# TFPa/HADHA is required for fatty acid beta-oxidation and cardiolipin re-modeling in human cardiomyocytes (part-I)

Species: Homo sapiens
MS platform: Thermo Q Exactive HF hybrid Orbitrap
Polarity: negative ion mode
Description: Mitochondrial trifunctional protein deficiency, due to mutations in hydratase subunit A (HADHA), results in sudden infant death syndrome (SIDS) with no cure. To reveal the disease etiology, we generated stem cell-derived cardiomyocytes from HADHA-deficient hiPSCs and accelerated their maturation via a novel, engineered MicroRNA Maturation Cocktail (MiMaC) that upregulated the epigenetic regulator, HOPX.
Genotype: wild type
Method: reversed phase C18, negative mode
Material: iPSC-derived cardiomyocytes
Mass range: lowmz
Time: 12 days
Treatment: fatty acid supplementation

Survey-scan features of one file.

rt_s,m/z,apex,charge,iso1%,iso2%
590,212.052,1.1e5,-,-,-
590,619.462,1.5e5,-,-,-
591,493.360,1.2e5,-,-,-
592,212.133,6.8e5,-,-,-
592,121.040,1.6e5,-,-,-
592,212.097,1.5e5,-,-,-
592,273.979,1.3e5,-,-,-
592,558.329,1.0e5,-,-,-
592,197.048,1.3e5,-,-,-
592,211.227,1.2e5,-,-,-
594,212.093,2.6e5,-,-,-
594,135.035,1.5e5,-,-,-
595,245.068,1.8e5,-,-,-
595,172.957,1.1e5,-,-,-
595,316.985,1.1e5,-,-,-
596,119.024,1.9e5,-,-,-
596,141.052,2.6e5,-,-,-
596,215.896,1.4e5,-,-,-
596,266.963,1.2e5,-,-,-
597,363.258,1.3e5,-,-,-
597,269.212,1.2e5,-,-,-
597,391.259,1.0e5,-,-,-
597,212.022,2.1e5,-,-,-
598,212.015,6.0e5,-,-,-
598,158.938,2.0e5,-,-,-
598,214.065,1.0e5,-,-,-
599,255.073,1.3e5,-,-,-
599,891.680,1.4e5,-,-,-
599,172.993,1.2e5,-,-,-
600,212.131,7.8e5,-,-,-
601,465.326,1.1e5,-,-,-
601,211.228,2.0e5,-,-,-
601,212.926,1.8e5,-,-,-
602,259.119,1.0e5,-,-,-
603,197.048,1.2e5,-,-,-
604,212.928,1.3e5,-,-,-
604,577.415,1.3e5,-,-,-
604,143.020,1.3e5,-,-,-
604,331.000,1.3e5,-,-,-
604,185.081,1.1e5,-,-,-
604,145.051,1.4e5,-,-,-
605,212.019,7.5e5,-,-,-
605,115.075,1.4e5,-,-,-
606,394.288,1.6e5,-,-,-
607,226.963,1.2e5,-,-,-
607,212.924,1.6e5,-,-,-
607,211.230,1.5e5,-,-,-
608,106.040,4.3e5,-,-,-
608,133.040,1.0e5,-,-,-
609,139.006,5.5e5,-,-,-
609,577.415,1.2e5,-,-,-
610,141.052,3.1e5,-,-,-
610,508.350,1.2e5,-,-,-
610,222.955,1.1e5,-,-,-
610,705.553,1.5e5,-,-,-
610,125.042,1.1e5,-,-,-
611,777.593,1.1e5,-,-,-
611,212.097,1.6e5,-,-,-
611,156.056,1.4e5,-,-,-
612,222.017,1.2e5,-,-,-
612,118.968,1.7e5,-,-,-
613,211.227,1.4e5,-,-,-
613,140.985,1.3e5,-,-,-
613,270.975,1.6e5,-,-,-
614,110.035,1.2e5,-,-,-
614,160.979,1.5e5,-,-,-
614,140.986,1.1e5,-,-,-
615,212.056,2.2e5,-,-,-
616,212.021,6.1e5,-,-,-
616,215.897,1.4e5,-,-,-
616,605.447,1.4e5,-,-,-
616,111.019,1.2e5,-,-,-
616,231.052,1.1e5,-,-,-
616,129.055,1.1e5,-,-,-
616,705.554,1.6e5,-,-,-
617,139.006,6.2e5,-,-,-
617,201.025,4.3e5,1,10,-
617,232.965,1.1e5,-,-,-
617,451.310,1.1e5,-,-,-
618,158.938,2.4e5,-,-,-
618,805.625,1.4e5,1,64,-
618,369.159,1.1e5,-,-,-
619,256.083,1.3e5,-,-,-
619,819.641,2.6e5,-,-,-
619,212.100,1.4e5,-,-,-
619,578.417,1.2e5,-,-,-
619,259.119,1.4e5,-,-,-
619,243.124,1.1e5,-,-,-
620,212.055,2.2e5,-,-,-
620,212.926,2.2e5,-,-,-
620,211.229,2.0e5,-,-,-
620,777.593,1.6e5,1,59,-
620,212.052,1.2e5,-,-,-
620,119.024,2.1e5,-,-,-
620,934.730,1.6e5,-,-,-
620,380.273,1.2e5,-,-,-
620,316.985,1.2e5,-,-,-
621,127.036,2.6e5,-,-,-
621,255.073,2.2e5,-,-,-
621,245.068,1.9e5,-,-,-
621,185.911,1.6e5,-,-,-
621,239.095,1.6e5,-,-,-
621,279.233,1.3e5,-,-,-
621,341.128,1.2e5,-,-,-
621,620.464,1.2e5,-,-,-
621,391.433,1.0e5,-,-,-
621,298.130,2.7e5,-,-,-
621,159.066,1.6e5,-,-,-
621,340.940,1.4e5,-,-,-
621,508.376,1.3e5,-,-,-
621,253.217,1.2e5,-,-,-
621,172.957,1.2e5,-,-,-
621,494.360,1.2e5,-,-,-
621,215.900,1.2e5,-,-,-
622,1002.811,1.0e5,-,-,-
622,143.990,3.7e5,-,-,-
622,619.462,2.4e5,-,-,-
622,493.359,2.1e5,-,-,-
622,933.728,2.0e5,-,-,-
622,820.644,1.6e5,-,-,-
622,892.683,1.6e5,1,62,-
622,133.051,1.2e5,-,-,-
622,266.963,1.1e5,-,-,-
622,391.148,1.0e5,-,-,-
623,121.943,2.3e5,-,-,-
623,363.258,1.7e5,-,-,-
623,465.327,1.7e5,-,-,-
623,345.137,1.5e5,-,-,-
623,282.252,1.4e5,-,-,-
623,157.970,1.2e5,-,-,-
623,273.135,1.0e5,-,-,-
623,212.133,7.9e5,-,-,-
623,391.319,1.5e5,-,-,-
623,294.179,1.3e5,-,-,-
623,305.161,1.1e5,-,-,-
623,121.028,1.8e5,-,-,-
623,206.944,1.1e5,-,-,-
623,349.242,1.1e5,-,-,-
623,280.979,1.1e5,-,-,-
624,141.018,1.8e5,-,-,-
625,135.035,1.9e5,-,-,-
625,211.227,1.6e5,-,-,-
625,208.353,1.5e5,-,-,-
625,113.060,1.2e5,-,-,-
625,329.191,1.2e5,-,-,-
626,139.006,5.8e5,-,-,-
626,358.995,2.1e5,-,-,-
626,116.927,1.0e6,-,-,-
626,258.252,1.3e5,-,-,-
627,508.350,1.1e5,-,-,-
628,563.400,1.0e5,-,-,-
629,370.244,2.1e5,-,-,-
629,212.016,7.0e5,-,-,-
629,160.979,1.4e5,-,-,-
631,212.130,7.6e5,-,-,-
631,171.067,1.2e5,-,-,-
632,142.040,1.5e5,-,-,-
632,208.353,1.2e5,-,-,-
632,302.963,1.0e5,-,-,-
632,140.985,1.6e5,-,-,-
632,919.711,1.2e5,-,-,-
632,211.230,1.1e5,-,-,-
633,212.132,7.7e5,-,-,-
634,212.015,6.4e5,-,-,-
635,212.021,5.0e5,-,-,-
635,305.023,1.3e5,-,-,-
635,146.035,1.0e5,-,-,-
636,142.019,6.1e5,-,-,-
636,139.006,6.1e5,-,-,-
636,481.331,2.6e5,1,41,39
636,877.665,1.9e5,1,62,-
636,469.266,1.9e5,-,-,-
636,508.350,1.8e5,-,-,-
636,216.934,1.8e5,-,-,-
636,215.900,1.4e5,-,-,-
636,395.266,1.4e5,-,-,-
636,391.144,1.3e5,-,-,-
636,208.350,1.3e5,-,-,-
636,263.950,1.2e5,-,-,-
636,380.273,1.2e5,-,-,-
636,157.086,1.2e5,-,-,-
636,334.951,1.2e5,-,-,-
636,439.284,1.1e5,-,-,-
636,334.107,1.1e5,-,-,-
636,578.418,1.1e5,-,-,-
636,288.996,1.1e5,-,-,-
636,144.019,1.0e5,-,-,-
636,316.985,1.2e5,-,-,-
637,117.927,1.8e5,-,-,-
638,123.055,1.4e5,-,-,-
638,212.135,5.0e5,-,-,-
638,212.056,2.4e5,-,-,-
638,212.927,1.9e5,-,-,-
638,211.227,1.7e5,-,-,-
639,215.896,1.3e5,-,-,-
639,212.047,1.0e5,-,-,-
640,326.187,1.1e5,-,-,-
640,563.399,1.0e5,-,-,-
640,231.052,1.0e5,-,-,-
640,891.680,3.8e5,1,71,40
640,819.641,3.5e5,1,53,37
640,465.326,2.2e5,1,17,-
640,297.244,1.8e5,-,-,-
640,777.593,1.8e5,1,66,-
640,340.940,1.8e5,-,-,-
640,258.252,1.6e5,-,-,-
640,239.059,1.4e5,-,-,-
640,329.191,1.2e5,-,-,-
640,1001.807,1.2e5,-,-,-
640,348.966,1.0e5,-,-,-
641,212.021,6.6e5,-,-,-
641,434.339,5.8e5,-,-,-
641,212.134,5.3e5,-,-,-
641,121.943,2.9e5,-,-,-
641,143.990,2.8e5,-,-,-
641,577.415,2.7e5,-,-,-
641,619.462,2.6e5,-,-,-
641,185.911,2.5e5,-,-,-
641,933.728,2.4e5,1,82,-
641,394.288,2.4e5,-,-,-
641,383.175,2.3e5,-,-,-
641,339.233,1.8e5,-,-,-
641,144.027,1.6e5,-,-,-
641,365.267,1.5e5,-,-,-
641,831.660,1.5e5,1,77,-
641,157.970,1.5e5,-,-,-
641,337.236,1.5e5,-,-,-
641,158.938,1.5e5,-,-,-
641,345.138,1.4e5,-,-,-
641,269.212,1.4e5,-,-,-
641,289.032,1.2e5,-,-,-
641,317.161,1.2e5,-,-,-
641,119.946,6.9e5,-,-,-
641,109.039,2.7e5,-,-,-
641,391.319,1.8e5,-,-,-
641,291.044,1.7e5,-,-,-
641,605.447,1.4e5,-,-,-
641,226.054,1.0e5,-,-,-
642,141.052,3.5e5,-,-,-
642,256.083,1.3e5,-,-,-
642,240.106,1.1e5,-,-,-
642,256.959,1.1e5,-,-,-
642,215.082,1.0e5,-,-,-
642,198.059,1.7e5,-,-,-
642,391.312,1.6e5,-,-,-
642,351.252,1.4e5,-,-,-
642,143.070,1.4e5,-,-,-
642,288.948,1.2e5,-,-,-
642,300.127,1.1e5,-,-,-
642,129.975,3.1e5,-,-,-
642,117.008,1.3e5,-,-,-
643,212.130,8.1e5,-,-,-
643,127.037,3.7e5,-,-,-
643,298.130,3.6e5,-,-,-
643,363.258,1.9e5,-,-,-
643,151.039,1.8e5,-,-,-
643,620.464,1.5e5,-,-,-
643,389.291,1.2e5,-,-,-
643,173.082,1.2e5,-,-,-
643,332.270,1.1e5,-,-,-
643,349.242,1.1e5,-,-,-
643,391.259,1.7e5,-,-,-
643,156.990,1.4e5,-,-,-
643,199.170,1.4e5,-,-,-
643,211.230,1.3e5,-,-,-
643,330.963,1.3e5,-,-,-
643,101.980,1.3e5,-,-,-
643,305.161,1.1e5,-,-,-
643,115.039,1.1e5,-,-,-
644,188.971,4.5e5,-,-,-
644,212.926,1.9e5,-,-,-
644,341.128,1.5e5,-,-,-
644,323.220,1.0e5,-,-,-
645,331.268,5.3e5,-,-,-
645,359.154,2.5e5,-,-,-
645,140.985,1.5e5,-,-,-
645,294.180,1.5e5,-,-,-
645,241.108,1.3e5,-,-,-
645,129.055,1.2e5,-,-,-
645,185.081,1.1e5,-,-,-
645,284.991,1.7e5,-,-,-
645,185.046,1.2e5,-,-,-
645,178.942,1.1e5,-,-,-
645,578.418,1.0e5,-,-,-
645,187.009,2.5e5,-,-,-
645,239.095,1.8e5,-,-,-
645,148.051,1.4e5,-,-,-
645,311.296,1.4e5,-,-,-
645,379.198,1.1e5,-,-,-
646,141.052,3.3e5,-,-,-
646,211.227,2.0e5,-,-,-
646,403.307,1.4e5,-,-,-
646,215.899,1.4e5,-,-,-
647,208.353,1.5e5,-,-,-
648,139.006,5.6e5,-,-,-
648,203.023,1.2e5,-,-,-
649,146.024,1.4e5,-,-,-
650,211.229,2.0e5,-,-,-
650,212.925,1.9e5,-,-,-
650,115.075,1.3e5,-,-,-
650,395.266,1.1e5,-,-,-
651,108.019,1.1e5,-,-,-
652,174.954,2.1e5,-,-,-
652,212.052,1.5e5,-,-,-
652,877.664,1.7e5,1,67,-
652,345.138,1.3e5,-,-,-
652,451.311,1.3e5,-,-,-
652,329.191,1.1e5,-,-,-
653,197.048,1.3e5,-,-,-
653,144.056,2.3e5,-,-,-
653,285.271,1.3e5,-,-,-
653,212.093,2.2e5,-,-,-
653,172.957,1.2e5,-,-,-
654,212.097,1.5e5,-,-,-
654,118.040,4.0e5,-,-,-
654,212.049,1.3e5,-,-,-
654,141.046,1.0e5,-,-,-
655,212.015,5.9e5,-,-,-
655,212.927,2.1e5,-,-,-
655,220.020,2.4e5,-,-,-
655,469.266,1.7e5,-,-,-
655,316.984,1.2e5,-,-,-
656,211.229,2.1e5,-,-,-
656,605.447,1.4e5,-,-,-
656,212.020,6.8e5,-,-,-
656,139.006,6.0e5,-,-,-
656,160.979,1.7e5,-,-,-
656,473.282,1.2e5,-,-,-
657,109.039,2.8e5,-,-,-
658,116.927,1.0e6,-,-,-
660,481.331,2.1e5,-,-,-
660,231.052,1.1e5,-,-,-
660,117.918,1.1e5,-,-,-
661,705.554,1.6e5,-,-,-
661,508.350,1.1e5,-,-,-
661,482.334,1.1e5,-,-,-
661,117.927,1.6e5,-,-,-
661,373.011,1.2e5,-,-,-
662,212.016,7.3e5,-,-,-
662,212.097,1.0e5,-,-,-
662,216.934,2.6e5,-,-,-
662,238.968,1.1e5,-,-,-
663,211.229,1.6e5,-,-,-
663,333.156,1.4e5,-,-,-
663,212.100,1.4e5,-,-,-
663,159.011,1.1e5,-,-,-
663,211.225,1.3e5,-,-,-
663,329.191,1.2e5,-,-,-
663,104.953,1.1e5,-,-,-
663,214.065,1.1e5,-,-,-
663,369.159,1.0e5,-,-,-
664,256.083,1.0e5,-,-,-
664,305.023,1.3e5,-,-,-
664,140.985,1.2e5,-,-,-
664,347.171,1.0e5,-,-,-
664,160.973,5.1e5,-,-,-
664,116.971,5.0e5,-,-,-
664,116.920,3.6e5,-,-,-
664,819.641,3.5e5,1,53,-
664,359.154,2.6e5,-,-,-
664,358.995,2.4e5,-,-,-
664,934.730,2.2e5,1,47,-
664,465.326,2.1e5,-,-,-
664,116.024,1.8e5,-,-,-
664,919.712,1.5e5,-,-,-
664,363.257,1.5e5,-,-,-
664,144.027,1.5e5,-,-,-
664,270.975,1.5e5,-,-,-
664,171.067,1.4e5,-,-,-
664,311.296,1.2e5,-,-,-
664,148.051,1.2e5,-,-,-
664,299.006,1.2e5,-,-,-
664,367.359,1.1e5,-,-,-
664,317.161,1.1e5,-,-,-
664,391.430,1.1e5,-,-,-
664,262.021,1.1e5,-,-,-
664,352.978,1.0e5,-,-,-
665,507.375,4.5e5,1,28,-
665,109.040,3.1e5,-,-,-
665,619.462,2.8e5,-,-,-
665,394.288,1.9e5,-,-,-
665,391.319,1.9e5,-,-,-
665,493.360,1.8e5,-,-,-
665,1001.808,1.6e5,-,-,-
665,157.970,1.6e5,-,-,-
665,891.680,1.6e5,-,-,-
665,777.594,1.5e5,1,34,-
665,266.963,1.4e5,-,-,-
665,185.911,1.4e5,-,-,-
665,253.217,1.4e5,-,-,-
665,166.993,1.3e5,-,-,-
665,578.417,1.2e5,-,-,-
665,380.273,1.2e5,-,-,-
665,335.052,1.1e5,-,-,-
665,407.191,1.1e5,-,-,-
665,348.966,1.1e5,-,-,-
665,672.417,1.1e5,-,-,-
665,118.968,2.5e5,-,-,-
665,341.128,1.2e5,-,-,-
666,212.131,8.0e5,1,12,-
